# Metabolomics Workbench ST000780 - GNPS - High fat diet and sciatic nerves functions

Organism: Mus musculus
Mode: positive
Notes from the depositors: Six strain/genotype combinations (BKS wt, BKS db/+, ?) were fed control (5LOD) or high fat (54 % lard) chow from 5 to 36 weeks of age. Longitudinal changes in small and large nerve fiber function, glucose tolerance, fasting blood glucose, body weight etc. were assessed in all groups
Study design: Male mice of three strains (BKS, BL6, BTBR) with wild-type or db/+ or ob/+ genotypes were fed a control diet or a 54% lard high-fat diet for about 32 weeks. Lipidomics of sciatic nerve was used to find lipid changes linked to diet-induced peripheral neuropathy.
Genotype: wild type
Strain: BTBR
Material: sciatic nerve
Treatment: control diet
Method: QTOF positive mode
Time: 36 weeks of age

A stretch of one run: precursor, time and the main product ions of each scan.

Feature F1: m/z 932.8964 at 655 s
Mass	relative abundance
601.5156	5
602.5199	13
603.5294	36
604.5353	66
605.5386	66
630.5509	7
631.5618	42
632.5656	95
633.5689	100
634.5838	14
635.5859	17
915.8237	20
929.8579	4

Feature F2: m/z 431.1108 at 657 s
Mass	relative abundance
116.9684	19
195.0361	78
237.0831	100
431.1116	7

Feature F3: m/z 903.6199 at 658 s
Mass	relative abundance
602.5194	6
603.5312	73
604.5342	100
606.5485	6
886.7892	9

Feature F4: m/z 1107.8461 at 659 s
Mass	relative abundance
116.9683	6
195.0356	100
1107.8353	33

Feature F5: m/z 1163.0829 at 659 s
Mass	relative abundance
614.6191	5
632.6290	15
1145.0317	100

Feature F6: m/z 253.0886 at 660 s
Mass	relative abundance
59.0633	44
116.9687	79
134.9786	6
195.0361	100
253.0890	11

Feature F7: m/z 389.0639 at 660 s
Mass	relative abundance
116.9685	28
134.9787	4
195.0362	100
371.0541	19
389.0622	7

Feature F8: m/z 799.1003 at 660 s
Mass	relative abundance
217.0177	58
411.0458	100
587.0620	5
605.0703	34
799.0999	16

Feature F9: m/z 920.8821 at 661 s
Mass	relative abundance
576.5037	6
577.5073	7
603.5317	16
604.5358	47
605.5392	54
606.5501	15
607.5515	16
618.5491	16
619.5599	44
620.5665	89
621.5700	100
623.5854	6
647.5862	8
903.8196	9

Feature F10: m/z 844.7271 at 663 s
Mass	relative abundance
184.0736	54
545.4588	5
545.5273	10
547.4656	20
547.5419	80
549.4858	7
571.4703	7
573.4864	100
573.5573	44
601.5142	6
659.5938	8
827.7085	14
827.7803	11

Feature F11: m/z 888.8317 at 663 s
Mass	relative abundance
589.5522	100
591.5687	46
601.5169	7
603.5312	15
617.5841	23
871.8059	20
888.8250	61

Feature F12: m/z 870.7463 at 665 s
Mass	relative abundance
184.0737	7
549.4851	1
571.4641	4
571.5466	2
573.4860	17
573.5544	15
575.5029	6
575.5739	2
597.4850	1
599.5009	15
835.7087	1
853.7201	7
853.7899	4
870.7379	100

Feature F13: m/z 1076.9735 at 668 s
Mass	relative abundance
521.4544	6
523.4706	6
547.4699	13
549.4855	43
551.5008	16
575.5010	6
577.5165	12
777.6948	3
803.7081	24
805.7249	3
831.7369	3
882.7595	7
1059.9512	7
1076.9734	100

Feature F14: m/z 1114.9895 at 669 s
Mass	relative abundance
480.3111	4
549.4886	4
559.4695	5
561.4860	4
573.4809	2
575.5020	6
577.5150	9
587.5023	9
603.5314	4
728.5558	7
815.7108	7
841.7249	22
843.7357	10
1114.9844	100

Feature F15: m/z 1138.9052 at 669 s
Mass	relative abundance
195.0361	2
459.2483	5
502.2876	48
752.5519	33
1138.9032	100

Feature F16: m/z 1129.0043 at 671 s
Mass	relative abundance
547.4684	5
549.4854	8
573.4852	14
575.5009	40
577.5165	23
599.5007	2
601.5171	16
603.5323	15
829.7240	31
831.7392	6
855.7395	39
857.7542	20
1111.9774	11
1129.0018	100

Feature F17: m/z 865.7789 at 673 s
Mass	relative abundance
550.4887	8
563.5381	10
564.5424	19
565.5531	41
566.5574	79
577.5162	7
578.5220	14
591.5707	44
592.5732	100
593.5853	11
594.5878	27
606.5532	6
620.6035	13
848.8088	27

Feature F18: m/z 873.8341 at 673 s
Mass	relative abundance
59.0626	4
184.0737	53
185.0768	7
573.4866	46
574.4900	93
575.5015	49
576.5049	96
578.5175	7
599.5024	10
600.5049	25
601.5185	34
602.5217	100
688.6345	10
856.7427	42

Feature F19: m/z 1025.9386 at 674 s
Mass	relative abundance
116.9690	7
195.0360	100
575.4949	5
603.5360	10
617.5388	5
647.5964	19
940.8275	4

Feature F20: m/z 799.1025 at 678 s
Mass	relative abundance
217.0177	57
411.0453	100
587.0618	4
605.0726	34
799.0994	17

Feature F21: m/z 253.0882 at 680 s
Mass	relative abundance
59.0630	47
116.9684	76
134.9791	7
195.0362	100
253.0890	12

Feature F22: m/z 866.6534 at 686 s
Mass	relative abundance
551.5007	11
565.5567	17
579.5330	25
593.5846	100
683.5967	6
807.5806	6
849.8256	11
866.6540	95

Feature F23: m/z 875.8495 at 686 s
Mass	relative abundance
575.5018	59
576.5054	100
577.5162	16
578.5212	28
601.5161	15
602.5212	36
603.5324	23
604.5364	52
690.6445	23
858.7584	13

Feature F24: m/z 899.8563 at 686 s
Mass	relative abundance
576.5064	5
578.5227	5
599.5021	42
600.5039	86
601.5160	67
602.5197	100
603.5370	8
604.5363	17
626.5884	5
879.7353	15
882.7599	58

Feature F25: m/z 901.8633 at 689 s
Mass	relative abundance
601.5169	53
602.5201	100
603.5323	26
604.5352	49
884.7727	17

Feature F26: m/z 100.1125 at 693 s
Mass	relative abundance
53.0416	5
55.0574	100
83.0879	75
100.1141	58

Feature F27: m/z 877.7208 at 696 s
Mass	relative abundance
576.5045	6
577.5165	58
578.5203	100
603.5331	31
604.5363	66
606.5469	5
860.7742	5

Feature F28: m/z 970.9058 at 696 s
Mass	relative abundance
88.0778	15
601.5094	20
601.5286	9
619.6207	14
629.5443	8
635.5818	14
635.6071	8
645.6194	16
671.6315	77
673.6452	100
699.6743	9
853.7185	9
953.8862	10
953.9131	9

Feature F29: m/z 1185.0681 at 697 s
Mass	relative abundance
575.5026	2
577.5179	5
601.5173	5
603.5322	27
605.5483	7
631.5596	3
857.7638	2
883.7709	6
885.7882	26
887.8026	1
911.8041	8
913.8278	2
1168.0383	5
1185.0685	100

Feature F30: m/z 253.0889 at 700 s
Mass	relative abundance
59.0635	47
116.9683	78
134.9791	7
195.0368	100
253.0903	10

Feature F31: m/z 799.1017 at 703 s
Mass	relative abundance
217.0175	56
411.0456	100
587.0621	5
605.0717	34
799.0956	18

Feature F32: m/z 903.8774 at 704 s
Mass	relative abundance
603.5320	53
604.5363	100
886.7888	7

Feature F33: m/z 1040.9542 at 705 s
Mass	relative abundance
195.0364	4
545.4576	2
573.4854	7
599.4869	1
601.5157	10
741.6738	11
743.6905	16
769.7040	9
797.7341	2
846.6805	2
882.7632	1
987.7468	1
1023.9244	6
1040.9475	100

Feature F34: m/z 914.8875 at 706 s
Mass	relative abundance
59.0626	21
559.5412	12
587.5724	7
589.5935	5
601.5197	9
615.5347	11
615.6045	41
617.5485	8
617.6194	26
643.6347	34
854.5560	3
897.7595	3
897.8564	12
914.8804	100

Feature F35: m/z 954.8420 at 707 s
Mass	relative abundance
100.1131	4
184.0727	3
760.5828	29
894.6901	1
954.8529	100

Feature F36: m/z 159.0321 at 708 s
Mass	relative abundance
54.9869	12
56.9680	8
71.0474	4
71.9523	14
83.0868	7
97.0639	9
98.9762	100
100.1139	12
115.0574	5
141.0945	16
142.0880	5

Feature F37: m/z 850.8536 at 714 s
Mass	relative abundance
549.4852	6
550.4888	9
551.5001	48
576.5040	11
577.5162	100
577.5865	7
578.5203	9
579.5259	11

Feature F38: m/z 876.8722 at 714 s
Mass	relative abundance
575.5007	8
576.5046	12
577.5153	100
603.5316	64
604.5377	5
605.6191	10
691.6467	5
859.7656	5

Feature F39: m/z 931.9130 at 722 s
Mass	relative abundance
59.0632	31
100.1129	23
184.0734	10
603.5289	24
604.5363	52
604.5750	5
631.5665	49
632.5692	90
633.5795	7
849.6951	11
872.7066	10
873.7103	100
914.8297	7
921.8475	7

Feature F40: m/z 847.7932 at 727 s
Mass	relative abundance
547.4697	22
548.4728	44
549.4844	12
550.4883	22
573.4867	11
574.4889	25
575.5008	47
576.5043	100
602.5182	6
662.6113	30
830.7281	10

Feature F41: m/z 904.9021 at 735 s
Mass	relative abundance
547.5436	5
561.5588	14
575.5751	8
577.5155	6
603.5320	39
604.5354	56
605.5427	100
605.6202	20
631.5640	5
631.6337	6
633.6531	13
887.7922	6

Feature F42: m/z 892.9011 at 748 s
Mass	relative abundance
59.0625	13
535.5443	25
549.5585	28
563.5739	29
577.5883	5
591.6050	8
592.5341	5
593.5408	10
605.6224	10
619.6349	48
827.6584	7
833.6011	7
857.7065	5
892.8989	100

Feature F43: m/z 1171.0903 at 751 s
Mass	relative abundance
533.5255	5
547.4728	2
549.4845	2
559.5461	3
561.5564	7
575.4997	11
577.5164	5
603.5306	8
871.8074	18
873.8276	3
897.8224	6
899.8405	7
1154.0715	4
1171.0844	100

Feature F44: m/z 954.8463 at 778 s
Mass	relative abundance
100.1128	7
184.0725	5
711.6191	2
760.5810	52
894.6785	9
896.6375	2
954.8409	100

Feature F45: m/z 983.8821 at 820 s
Mass	relative abundance
100.1133	6
184.0748	2
603.5454	3
788.6013	3
789.6219	12
789.6677	2
825.6879	2
837.6535	2
838.6806	3
853.7126	3
901.7148	2
920.5604	2
923.5439	2
983.8804	100

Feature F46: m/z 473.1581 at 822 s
Mass	relative abundance
116.9686	15
195.0362	78
237.0830	100
279.0932	12
473.1609	18

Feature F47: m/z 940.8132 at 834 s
Mass	relative abundance
59.0629	4
184.0771	1
550.6252	1
746.4861	1
746.5117	1
746.5914	3
782.5652	3
853.5690	12
855.7360	15
858.5336	1
880.7303	4
882.7618	6
940.8135	100

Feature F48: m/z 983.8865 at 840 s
Mass	relative abundance
100.1131	6
184.0731	2
195.0318	1
603.5278	2
788.5989	2
789.6205	15
853.7225	4
867.6651	1
896.6168	1
901.7100	1
923.5436	1
983.8796	100

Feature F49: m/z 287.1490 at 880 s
Mass	relative abundance
59.0628	19
104.9930	17
106.9658	13
113.0599	39
116.9680	55
166.9617	13
193.0013	22
194.9974	24
227.0409	28
252.2037	23
270.2132	28
270.2464	22
270.2793	30
287.1494	100

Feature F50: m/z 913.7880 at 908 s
Mass	relative abundance
59.0626	6
543.3062	2
544.3126	1
566.2180	1
631.3443	1
719.4576	1
826.5686	11
850.4795	2
851.5954	1
853.5614	2
855.7524	1
913.7940	100

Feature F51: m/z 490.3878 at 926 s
Mass	relative abundance
83.0876	7
100.1133	74
116.9695	11
195.0349	45
196.0408	22
237.0826	73
238.0868	84
253.0906	5
295.1389	8
296.1359	13
432.1161	17
455.3338	10
473.2773	9
490.3868	100

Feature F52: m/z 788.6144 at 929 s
Mass	relative abundance
184.0732	17
603.5342	13
788.6129	100

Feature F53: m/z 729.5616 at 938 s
Mass	relative abundance
184.0743	1
195.0362	1
339.2888	13
340.2935	16
390.2781	8
391.2800	6
463.2919	1
588.5440	9
647.5449	2
711.5741	2
711.5950	2
729.5617	100

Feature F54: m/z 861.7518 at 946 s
Mass	relative abundance
59.0629	8
675.6152	5
676.6296	69
861.7626	100

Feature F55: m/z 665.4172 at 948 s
Mass	relative abundance
89.0612	4
133.0846	4
177.1144	3
217.0161	6
411.0394	3
411.0590	8
432.2802	3
448.9914	4
550.4879	9
605.0605	3
630.5280	10
648.5479	9
656.9056	16
665.4183	100

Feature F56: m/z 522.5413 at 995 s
Mass	relative abundance
434.4345	33
451.4614	3
505.5078	19
522.5338	100

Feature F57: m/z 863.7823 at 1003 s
Mass	relative abundance
59.0626	7
564.5123	6
575.5068	2
577.5201	2
590.5101	1
592.5355	1
676.6135	1
677.6291	1
678.6255	2
690.6530	1
776.5154	5
781.6212	2
804.6039	2
863.7751	100

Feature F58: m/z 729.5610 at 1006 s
Mass	relative abundance
184.0751	1
339.2874	16
340.2925	18
390.2761	10
391.2800	9
588.5424	11
711.5899	3
729.5569	100

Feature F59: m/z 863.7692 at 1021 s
Mass	relative abundance
59.0628	7
563.5002	2
564.4966	2
564.5165	1
576.5065	2
590.5187	3
592.5338	2
678.6396	4
690.6304	1
690.6485	2
776.5215	9
803.4672	2
804.6285	1
863.7749	100

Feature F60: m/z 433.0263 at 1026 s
Mass	relative abundance
116.9678	8
195.0358	24
196.0388	8
197.0403	7
217.0173	12
237.0820	13
238.0863	14
238.9989	100
239.0882	25
263.0540	18
314.9859	12
345.0559	22
372.9474	10
433.0264	42
